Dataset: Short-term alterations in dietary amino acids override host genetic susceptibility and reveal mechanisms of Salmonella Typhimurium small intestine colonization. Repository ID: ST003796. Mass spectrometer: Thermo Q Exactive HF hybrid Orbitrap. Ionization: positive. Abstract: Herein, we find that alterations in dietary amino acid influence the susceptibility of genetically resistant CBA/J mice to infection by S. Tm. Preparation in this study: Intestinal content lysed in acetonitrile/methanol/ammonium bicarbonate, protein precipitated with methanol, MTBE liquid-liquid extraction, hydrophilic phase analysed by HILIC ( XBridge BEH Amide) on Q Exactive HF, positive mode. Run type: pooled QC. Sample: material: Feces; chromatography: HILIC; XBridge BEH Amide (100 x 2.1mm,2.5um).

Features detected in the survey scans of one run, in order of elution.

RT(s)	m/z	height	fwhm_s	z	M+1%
207	533.2373	4.5e5	1	-	-
208	530.2171	8.0e5	4	-	-
208	303.3296	5.2e5	3	-	-
209	768.3843	4.1e5	6	-	-
209	415.2914	5.5e5	11	-	-
209	560.3398	6.8e5	23	-	-
209	516.3444	6.3e5	1	-	-
209	312.1302	4.6e5	9	-	-
210	533.4140	6.4e5	4	-	-
211	210.1358	5.8e5	9	-	-
211	533.2638	1.8e6	7	-	-
212	533.1000	5.6e5	5	-	-
212	530.2243	1.5e6	3	-	-
212	536.4557	1.3e6	4	-	-
212	533.2367	1.3e6	5	-	-
212	498.3312	3.9e5	2	-	-
213	181.1011	5.1e5	13	-	-
213	133.1011	5.3e5	4	-	-
213	483.2752	4.6e5	6	-	-
214	533.0897	5.0e5	5	-	-
214	1041.6061	2.1e6	18	-	-
214	533.4137	7.8e5	2	-	-
214	279.1702	9.5e5	13	-	-
214	338.2556	4.6e5	10	-	-
215	174.1237	7.8e5	4	-	-
215	539.2855	3.9e5	17	-	-
215	442.1648	3.9e5	3	-	-
216	1042.6057	4.5e5	10	-	-
216	515.3155	1.2e6	22	-	-
216	547.3398	3.7e5	5	-	-
216	534.2903	1.1e6	8	-	-
217	175.1480	4.4e5	5	-	-
217	213.1638	5.8e5	14	-	-
218	533.5616	5.6e5	6	-	-
218	501.2874	8.4e5	17	-	-
219	534.2803	1.6e6	15	-	-
219	169.1012	8.9e5	17	-	-
220	500.2850	1.9e6	22	-	-
220	145.1012	9.9e5	17	-	-
220	141.0698	6.6e5	18	-	-
220	179.0856	5.1e5	20	-	-
220	194.1090	3.9e5	13	-	-
220	157.1013	1.3e6	20	-	-
220	185.1325	7.9e5	14	-	-
220	537.4719	6.3e5	5	-	-
220	531.2134	6.0e5	5	-	-
221	1049.1186	2.7e6	18	-	-
221	533.3869	2.7e6	19	-	-
221	133.5824	1.0e6	19	-	-
221	211.1481	6.6e5	13	-	-
221	117.0697	4.4e5	15	-	-
221	533.5434	4.1e5	3	-	-
221	223.1481	4.0e5	7	-	-
221	500.2947	2.3e6	20	-	-
221	225.1638	6.1e5	7	-	-
221	197.1326	5.5e5	8	-	-
221	114.7325	5.0e5	12	-	-
221	263.1423	8.5e5	6	-	-
221	480.2571	4.0e5	6	-	-
221	464.2750	7.9e5	12	-	-
221	95.0857	4.4e5	2	-	-
221	124.5696	4.0e5	23	-	-
221	547.3401	4.0e5	2	-	-
222	1035.5950	2.0e6	19	1	25
222	199.1482	9.9e5	19	-	-
222	129.0698	7.2e5	13	-	-
222	319.2419	7.0e5	15	-	-
222	129.0744	5.0e5	29	-	-
222	520.3012	5.0e5	10	-	-
222	114.6211	7.6e5	14	-	-
222	337.2525	1.7e6	17	-	-
222	1042.1072	1.0e6	7	-	-
222	303.3341	8.2e5	2	-	-
222	539.2854	4.8e5	13	-	-
222	156.0934	4.7e5	14	-	-
223	530.2021	8.1e5	2	-	-
223	536.4765	7.8e5	2	-	-
223	227.1794	4.2e5	6	-	-
223	114.6186	2.6e6	19	-	-
223	1032.0911	2.3e6	5	1	36
223	133.5792	1.6e6	21	-	-
223	519.2989	1.5e6	20	-	-
223	155.0855	8.8e5	17	-	-
223	129.0720	6.7e5	27	-	-
223	130.0975	1.7e6	11	-	-
223	227.1431	1.5e6	17	-	-
223	114.7300	1.4e6	20	-	-
223	142.0777	8.4e5	12	-	-
223	116.5104	8.4e5	19	-	-
223	171.1168	8.2e5	18	-	-
223	119.0855	7.9e5	18	-	-
223	131.0855	6.5e5	9	-	-
223	133.8302	4.2e5	19	-	-
223	183.1169	1.3e6	18	-	-
223	91.0545	1.1e6	16	-	-
223	143.0856	1.1e6	18	-	-
223	159.1169	9.4e5	14	-	-
223	208.0638	9.0e5	19	-	-
223	105.0698	8.9e5	19	-	-
223	115.0541	5.4e5	19	-	-
223	116.6220	5.1e5	20	-	-
223	257.8933	4.9e5	19	-	-
223	465.2655	3.9e5	6	-	-
224	559.3425	1.5e6	17	-	-
224	128.0619	8.8e5	14	-	-
224	464.2620	7.1e5	16	-	-
224	105.1104	2.7e6	1	-	-
224	533.2639	1.9e6	8	1	39
225	209.1325	2.7e6	19	-	-
225	534.2905	1.4e6	6	-	-
225	533.4140	8.0e5	11	-	-
225	533.1014	5.3e5	4	-	-
225	533.2359	7.7e5	2	-	-
226	126.0219	1.5e6	20	-	-
226	516.2540	8.5e5	27	-	-
226	118.0650	3.8e5	11	-	-
226	530.2206	1.6e6	4	-	-
226	536.4588	1.5e6	2	-	-
226	825.5079	3.8e5	14	-	-
227	303.3311	7.3e5	2	-	-
227	104.1028	2.0e6	1	-	-
228	104.1255	6.4e5	2	-	-
229	427.2915	8.5e5	8	-	-
229	497.3058	5.0e5	3	-	-
229	103.8389	8.7e5	3	-	-
229	514.2840	6.1e5	11	-	-
229	530.2256	5.6e5	3	-	-
230	104.0993	1.9e6	3	-	-
230	104.0867	1.2e6	5	-	-
230	104.1257	1.1e6	1	-	-
230	536.4593	6.6e5	3	-	-
230	316.2230	1.5e6	9	-	-
230	538.2806	1.3e6	76	-	-
230	364.2230	4.9e5	7	-	-
231	166.0724	4.0e5	6	-	-
231	106.1112	2.1e6	7	-	-
231	218.1388	7.4e5	6	-	-
231	103.8377	1.5e6	3	-	-
231	207.2068	6.8e5	4	-	-
232	265.1546	1.4e6	6	-	-
232	104.3769	1.4e6	1	-	-
232	126.0661	6.6e5	6	-	-
233	336.1375	9.6e5	7	-	-
233	483.2767	3.9e5	9	-	-
234	74.0964	1.6e6	6	-	-
234	298.1145	1.2e6	7	-	-
234	104.3781	5.7e5	2	-	-
234	104.1133	1.5e6	7	-	-
234	104.0875	1.2e6	2	-	-
234	533.3627	1.1e6	5	-	-
234	512.3442	6.5e5	8	-	-
234	746.4617	6.2e5	7	1	43
234	401.2763	3.9e5	4	-	-
235	104.1123	2.3e6	8	-	-
235	556.2976	2.8e6	6	1	28
235	533.2873	9.6e5	3	-	-
235	502.3238	9.1e5	4	1	29
236	232.1736	7.5e5	5	-	-
236	782.4573	5.0e5	9	2	73
236	129.0723	4.1e5	7	-	-
236	76.0758	2.4e6	1	-	-
237	104.1036	1.5e6	4	-	-
237	546.3093	3.7e5	8	-	-
237	561.3569	1.3e6	8	1	36
237	533.3870	4.1e5	4	-	-
237	619.4100	4.8e5	4	1	51
238	160.1333	2.1e6	7	1	9
238	516.3447	4.3e5	4	-	-
238	615.3541	6.6e5	10	1	27
238	374.2762	4.2e5	8	-	-
238	92.0372	9.2e5	6	-	-
239	289.2234	6.1e5	12	1	17
239	533.2875	6.3e5	2	-	-
239	614.3509	2.0e6	10	-	-
239	134.1288	5.9e5	6	-	-
240	118.0861	4.8e5	7	-	-
241	213.1016	4.4e5	7	-	-
241	293.1132	6.4e5	6	1	16
241	450.1396	4.9e5	7	-	-
242	798.4712	5.8e5	10	-	-
243	105.1104	1.6e6	4	-	-
244	118.0862	4.9e5	17	-	-
245	519.3108	2.0e6	14	1	30
245	797.4681	1.1e6	10	-	-
245	360.2604	1.0e6	6	1	18
245	496.2729	9.5e5	16	-	-
245	513.2995	7.6e5	14	1	29
245	459.3290	4.2e5	9	-	-
245	721.5063	4.2e5	14	-	-
246	478.2620	5.8e5	15	1	31
247	302.2075	1.2e6	9	-	-
247	565.1553	9.3e5	9	1	29
247	140.0707	2.1e6	2	-	-
247	286.1399	6.1e5	12	-	-
249	304.1755	2.3e6	5	1	15
250	286.1510	8.1e5	7	-	-
250	467.2501	6.5e5	6	1	24
251	74.0965	3.0e6	2	-	-
251	263.1425	9.7e5	6	1	11
251	114.0662	4.9e5	6	-	-
